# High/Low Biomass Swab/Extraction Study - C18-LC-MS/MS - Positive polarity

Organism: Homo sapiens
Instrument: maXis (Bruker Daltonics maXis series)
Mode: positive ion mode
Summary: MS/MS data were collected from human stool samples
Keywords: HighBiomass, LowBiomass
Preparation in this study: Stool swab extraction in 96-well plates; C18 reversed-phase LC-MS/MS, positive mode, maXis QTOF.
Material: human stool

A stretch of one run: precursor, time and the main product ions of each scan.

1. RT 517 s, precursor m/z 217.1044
217.104  100; 160.085  32; 113.969  16;
158.081  16; 189.118  13; 177.113  12;
80.947  12; 159.085  12; 173.066  12;
101.996  11; 198.187  11; 198.053  8;
123.084  7

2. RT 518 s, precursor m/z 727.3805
337.106  100; 338.109  37; 365.138  26;
366.160  14; 679.467  11; 479.348  10;
725.448  10; 694.946  10; 223.102  9;
366.134  9; 570.349  8; 724.428  8;
173.158  8; 217.083  8; 723.895  8;
299.855  8; 439.220  8; 685.513  8;
339.110  7; 573.354  7; 724.921  7;
685.428  7; 725.506  7; 190.856  7;
323.816  7; 340.809  7; 529.097  7;
221.122  7; 339.332  7; 523.237  7;
415.317  7; 707.561  7; 412.849  6;
709.736  6; 298.102  6; 301.206  6

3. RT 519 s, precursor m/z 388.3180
388.319  100; 149.021  22; 386.307  17;
209.086  14; 264.708  13; 184.888  12;
234.088  11; 299.085  11; 262.146  10;
181.053  10; 249.108  10; 295.236  10;
272.145  9; 347.148  9; 216.180  9;
247.085  9; 280.193  9; 330.212  9;
163.080  9; 178.903  8; 247.973  8;
366.826  8; 255.087  8; 343.317  8;
344.766  8; 340.358  8; 107.964  7;
298.222  7; 244.992  7; 299.119  7;
342.310  7; 149.927  6; 254.101  4;
298.724  4; 301.124  4; 149.896  4

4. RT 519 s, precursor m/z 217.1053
217.107  100; 158.082  87; 176.085  40;
162.116  40; 126.095  34; 199.134  34;
175.110  33; 190.115  29; 145.072  28;
158.154  26; 187.803  23; 176.951  19;
158.819  5

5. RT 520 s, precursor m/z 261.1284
261.129  100; 172.098  10; 106.084  8;
203.124  8; 257.927  8; 146.074  7;
259.177  7; 242.125  7; 131.057  7;
176.071  6; 130.087  6; 203.087  6;
214.092  6; 125.030  6; 134.983  5;
184.099  5; 187.076  5; 225.155  5;
186.109  5; 141.959  4; 150.071  4;
132.990  4; 180.219  4; 233.091  2;
242.097  1; 205.027  1

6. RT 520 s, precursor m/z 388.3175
388.319  100; 290.255  16; 186.071  16;
219.116  15; 167.031  15; 168.886  13;
342.310  12; 146.907  12; 248.057  11;
297.189  11; 125.081  11; 149.035  11;
150.100  11; 167.108  10; 175.123  10;
341.852  10; 130.085  10; 240.131  9;
324.815  9; 370.326  9; 386.304  9;
360.272  9; 342.102  7; 238.092  7;
344.777  7; 121.100  5; 349.121  5;
386.241  2

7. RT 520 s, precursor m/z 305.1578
305.156  100; 303.153  21; 261.091  18;
269.148  17; 279.159  17; 262.104  16;
136.096  14; 207.124  13; 187.097  13;
204.122  12; 150.056  10; 249.130  9;
250.862  8; 245.132  8; 190.027  7;
172.084  7; 190.106  3

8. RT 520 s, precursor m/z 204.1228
204.123  100; 101.061  86; 194.881  76;
137.135  71; 130.086  54; 145.105  51;
163.077  51; 162.904  48; 163.097  41;
187.127  39; 90.976  36; 174.111  36;
186.019  13

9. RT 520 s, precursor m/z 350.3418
350.342  100; 334.214  44; 210.189  39;
165.091  38; 281.259  37; 183.140  36;
151.098  35; 155.078  35; 211.092  35;
141.102  33; 217.078  33; 194.884  32;
196.168  32; 333.203  31; 321.315  30;
273.247  30; 218.084  29; 305.274  29;
311.840  29; 293.098  28; 311.050  28;
289.142  28; 295.160  28; 80.945  27;
197.164  27; 321.185  27; 333.298  27;
314.140  23; 335.304  21; 234.215  19;
267.110  17; 308.321  14; 315.195  13

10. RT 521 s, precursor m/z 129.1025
129.102  100; 113.060  18

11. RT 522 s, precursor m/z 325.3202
325.321  100; 303.284  57; 285.285  53;
85.099  42; 125.086  42; 215.147  40;
291.935  39; 323.215  38; 89.062  36;
189.159  36; 126.098  34; 137.007  34;
239.115  34; 221.865  34; 225.197  34;
183.084  32; 158.963  32; 193.087  32;
146.122  31; 210.884  30; 279.069  29;
282.922  29; 323.296  27; 95.086  27;
249.255  25; 265.258  24; 267.292  23;
267.270  9; 306.136  7; 224.270  3

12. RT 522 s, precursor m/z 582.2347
337.104  100; 267.157  33; 270.134  28;
338.107  25; 365.135  25; 366.135  22;
193.098  21; 277.130  19; 353.126  19;
281.142  19; 184.892  18; 580.560  18;
166.128  18; 215.021  17; 296.234  17;
282.036  16; 563.037  16; 181.977  16;
339.112  16; 127.100  15; 355.278  15;
563.296  15; 187.119  15; 280.846  15;
269.113  14; 351.201  14; 359.144  14;
443.342  14; 579.363  14; 163.906  14;
266.146  14; 267.120  14; 268.120  14;
474.212  14; 299.129  14; 240.074  13

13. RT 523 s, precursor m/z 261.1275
261.126  100; 202.113  12; 201.952  12;
137.079  11; 186.114  11; 218.170  10;
80.945  10; 174.999  9; 218.117  8;
203.033  7; 172.116  7; 207.119  7;
227.125  7; 259.113  6; 203.061  5;
205.192  4; 243.122  3

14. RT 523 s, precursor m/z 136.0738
119.061  100

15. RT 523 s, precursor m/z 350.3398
350.339  100; 329.158  16; 151.092  14;
181.039  14; 87.043  14; 110.059  14;
263.154  13; 291.103  13; 173.826  13;
306.178  13; 335.337  12; 123.119  12;
179.028  12; 210.056  11; 210.223  11;
215.097  11; 230.144  11; 180.099  11;
274.126  11; 136.121  10; 217.005  10;
331.185  10; 332.253  10; 153.165  10;
111.115  10; 299.205  10; 175.110  9;
235.202  9; 283.166  8; 309.184  8;
211.112  8; 124.864  8; 333.305  8;
240.963  7; 265.245  7; 284.110  6

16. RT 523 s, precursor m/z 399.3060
399.303  100; 86.100  42; 167.082  38;
230.089  32; 397.335  31; 330.986  29;
359.298  28; 126.066  27; 287.276  27;
121.102  24; 397.196  23; 381.264  23;
371.233  22; 172.095  22; 261.104  21;
301.154  21; 216.929  21; 105.004  20;
113.113  20; 165.089  20; 351.335  19;
80.944  19; 356.196  19; 375.182  19;
330.060  18; 380.251  18; 397.291  17;
241.037  17; 338.120  17; 397.395  16;
254.105  15; 337.116  12; 333.824  12;
269.912  7; 266.201  2

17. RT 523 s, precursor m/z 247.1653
124.086  100; 186.110  58; 145.084  47;
101.061  45; 172.094  36; 204.109  36;
147.095  35; 232.123  35; 203.115  34;
247.167  33; 136.075  31; 189.129  30;
190.101  30; 228.115  29; 177.118  29;
75.947  27; 162.093  26; 125.926  23;
93.992  22; 206.136  9

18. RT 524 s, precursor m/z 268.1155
268.117  100; 186.115  98; 101.060  57;
172.093  42; 187.113  32; 87.046  25;
208.096  24; 102.065  18; 88.042  16;
173.105  16; 200.064  15; 96.874  15;
174.090  15; 121.041  14; 95.082  13;
208.147  13; 250.109  13; 98.995  13;
242.100  13; 82.945  12; 125.079  12;
151.147  12; 194.077  11; 196.071  11;
98.939  11; 126.095  11; 113.070  10;
200.128  10; 190.982  9; 252.113  8;
162.126  7; 149.081  7; 199.139  5

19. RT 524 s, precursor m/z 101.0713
101.072  100; 95.849  4

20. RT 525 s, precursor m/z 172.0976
172.094  100; 87.044  49; 88.051  31;
114.089  20; 104.051  19; 126.053  18;
86.057  17; 130.057  15

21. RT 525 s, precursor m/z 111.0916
111.091  100; 108.875  23

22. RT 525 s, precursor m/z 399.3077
399.309  100; 184.901  35; 307.034  32;
315.142  32; 397.293  29; 150.137  28;
312.767  28; 359.193  28; 213.124  26;
299.163  26; 85.103  25; 148.982  24;
203.056  24; 190.910  22; 284.817  22;
339.112  22; 149.132  21; 193.150  21;
397.430  21; 254.096  19; 238.918  19;
353.283  19; 259.093  18; 341.128  18;
353.821  18; 379.364  18; 242.856  18;
301.199  18; 397.374  17; 172.998  16;
203.081  16; 289.159  16; 173.173  15;
291.296  15; 353.223  15; 351.353  14

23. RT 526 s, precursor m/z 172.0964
172.094  100; 87.046  84; 87.104  35;
130.066  35; 88.048  27; 166.125  16

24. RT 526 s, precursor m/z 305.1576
305.156  100; 107.086  15; 185.134  14;
101.063  13; 201.128  12; 211.954  12;
249.123  12; 112.064  11; 181.082  10;
263.093  10; 177.009  9; 189.143  9;
217.888  9; 258.105  9; 285.993  9;
211.002  9; 264.113  9; 289.142  8;
247.144  8; 303.377  7; 262.188  7;
289.071  3; 258.070  1

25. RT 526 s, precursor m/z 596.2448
365.139  100; 254.099  57; 337.113  45;
366.138  44; 312.781  27; 262.081  26;
175.149  25; 367.144  24; 268.933  24;
594.598  23; 218.002  21; 106.044  19;
429.841  19; 255.102  18; 351.175  18;
442.739  18; 320.860  18; 257.209  17;
283.142  17; 294.935  17; 339.101  16;
589.229  16; 172.089  15; 234.897  15;
346.048  15; 363.168  15; 365.844  15;
414.049  15; 211.112  15; 461.128  15;
216.926  14; 177.112  14; 594.438  14;
389.272  14; 269.863  13; 281.135  13

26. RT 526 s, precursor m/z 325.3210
325.320  100; 158.963  29; 303.072  29;
115.034  28; 158.091  27; 115.083  27;
307.198  25; 249.249  24; 303.183  24;
210.071  23; 273.198  22; 323.212  22;
111.119  21; 213.185  20; 267.263  20;
265.190  19; 186.114  18; 323.258  18;
323.312  18; 293.128  17; 257.892  16;
312.131  15; 280.286  14; 293.104  11

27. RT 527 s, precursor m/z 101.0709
101.071  100; 101.125  26; 101.105  24;
100.110  23; 100.038  19; 100.074  15

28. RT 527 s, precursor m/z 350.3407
350.341  100; 324.890  61; 83.023  52;
78.953  50; 209.072  50; 151.098  48;
333.203  47; 305.250  46; 335.315  46;
97.101  45; 338.237  44; 299.979  41;
150.013  39; 303.294  39; 137.065  38;
305.330  38; 267.728  37; 311.159  37;
320.302  37; 321.317  37; 333.308  37;
334.213  37; 123.117  36; 315.191  36;
289.149  35; 347.770  35; 152.121  34;
216.929  29; 251.111  29; 256.199  28;
348.316  28; 163.901  25; 331.152  21;
293.101  21

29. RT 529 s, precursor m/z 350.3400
350.341  100; 213.058  29; 143.020  26;
85.099  25; 209.115  25; 152.114  24;
197.164  21; 190.897  21; 333.283  20;
162.993  19; 298.985  19; 252.233  19;
267.130  19; 109.106  18; 114.087  18;
89.056  18; 295.075  18; 215.246  17;
348.174  16; 100.076  16; 203.056  16;
265.151  16; 289.085  16; 91.931  15;
348.219  15; 305.219  14; 321.313  14;
307.146  13; 128.901  13; 239.857  13;
233.076  11; 152.041  11; 133.100  11;
271.119  9; 307.983  7; 108.138  6

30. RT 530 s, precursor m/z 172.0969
172.099  100; 102.123  25; 104.047  24;
89.047  24; 127.955  19; 154.080  12;
76.037  6; 132.161  2

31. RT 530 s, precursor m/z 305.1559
305.158  100; 265.067  17; 299.208  16;
197.111  16; 192.113  15; 164.915  13;
246.185  13; 274.119  12; 138.903  12;
107.049  11; 303.149  11; 244.081  11;
277.086  11; 219.102  10; 280.902  10;
113.053  10; 235.126  9; 270.036  8;
207.127  8; 240.078  8; 248.108  8;
303.207  8; 263.193  8

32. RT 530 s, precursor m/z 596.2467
365.138  100; 191.089  19; 236.154  18;
284.831  17; 178.082  16; 357.282  16;
253.191  16; 252.161  15; 366.144  15;
313.133  15; 283.151  14; 353.179  13;
184.215  13; 217.125  13; 99.121  13;
90.973  13; 230.071  13; 97.026  13;
310.315  13; 195.103  12; 443.392  12;
254.097  12; 464.700  12; 594.438  11;
197.063  11; 293.217  11; 339.277  11;
131.068  10; 223.069  10; 251.855  10;
296.104  10; 592.119  10; 281.140  10;
285.825  10; 339.101  10; 233.088  10

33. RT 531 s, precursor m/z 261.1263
261.130  100; 221.108  9; 136.082  9;
259.119  7; 175.115  7; 101.057  7;
172.113  7; 184.097  6; 158.962  5;
258.298  5; 220.969  5; 219.140  4;
181.088  3; 184.895  3; 258.147  3;
255.211  3; 161.067  2; 168.182  1

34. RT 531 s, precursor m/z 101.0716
101.072  100; 100.076  19

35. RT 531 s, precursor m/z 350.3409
350.342  100; 333.200  76; 111.115  74;
292.173  74; 174.004  71; 305.132  56;
173.106  52; 249.139  52; 151.093  51;
222.906  51; 334.308  51; 336.292  49;
109.102  47; 265.145  47; 236.072  44;
315.124  44; 334.249  44; 295.297  43;
162.998  41; 333.300  41; 333.853  41;
308.336  40; 303.270  38; 240.085  36;
278.080  30; 226.952  29; 278.289  25;
347.430  23; 192.996  22; 230.138  16

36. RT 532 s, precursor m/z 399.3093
399.309  100; 172.101  35; 181.098  33;
183.054  29; 254.102  27; 397.323  27;
372.215  25; 350.888  24; 230.890  23;
354.383  23; 340.124  23; 247.166  22;
255.211  22; 333.200  22; 339.112  22;
351.339  22; 337.105  21; 151.142  21;
356.231  21; 262.108  20; 291.310  19;
344.217  18; 166.123  18; 338.103  17;
397.223  17; 244.156  17; 286.818  17;
149.057  16; 244.240  16; 397.296  15;
335.337  15; 361.194  15; 357.282  14;
397.185  14; 185.080  13; 397.422  13

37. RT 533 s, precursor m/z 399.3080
399.310  100; 192.999  20; 337.105  19;
190.905  19; 195.045  18; 136.967  18;
284.252  18; 288.058  15; 206.107  15;
371.322  15; 233.100  14; 294.277  13;
296.299  13; 248.193  13; 254.103  13;
265.142  13; 335.177  13; 158.086  12;
167.116  12; 339.336  12; 353.796  12;
168.133  12; 342.213  12; 357.139  12;
334.922  11; 376.192  11; 227.030  11;
383.251  10; 391.700  10; 397.304  10;
351.183  9; 263.126  8; 327.195  8;
184.885  7; 160.992  5; 106.961  5

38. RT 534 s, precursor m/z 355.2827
355.281  100; 353.353  24; 273.142  16;
208.067  14; 192.105  14; 206.033  13;
181.157  12; 169.010  12; 284.331  11;
353.265  10; 231.186  10; 161.080  10;
322.276  9; 184.882  9; 295.130  9;
133.093  9; 295.266  9; 331.301  9;
167.082  8; 303.235  8; 229.002  8;
275.091  8; 340.065  8; 250.125  7;
268.138  7; 350.203  7; 226.952  7;
159.889  7; 297.196  6; 353.223  6;
316.962  6; 111.119  3; 353.298  3

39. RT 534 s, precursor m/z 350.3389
350.340  100; 184.901  22; 150.056  19;
240.081  19; 251.133  19; 222.111  18;
233.167  18; 211.170  18; 218.093  17;
304.268  17; 330.212  17; 201.111  16;
263.158  16; 184.110  15; 229.174  15;
275.114  14; 309.202  14; 334.304  14;
333.287  14; 140.101  14; 209.196  13;
153.165  13; 210.102  13; 266.227  12;
124.041  12; 151.096  12; 192.174  12;
333.196  12; 224.080  11; 321.317  11;
323.283  11; 222.179  10; 155.118  10;
308.321  10; 322.319  10; 283.149  10

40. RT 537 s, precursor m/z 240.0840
240.081  100; 158.080  78; 172.097  73;
87.045  69; 97.103  52; 200.238  43;
196.116  42; 182.154  40; 223.093  36;
195.109  35; 133.091  34; 194.074  34;
193.095  33; 184.086  32; 238.157  32;
224.115  31; 180.088  28; 167.049  26;
154.055  22
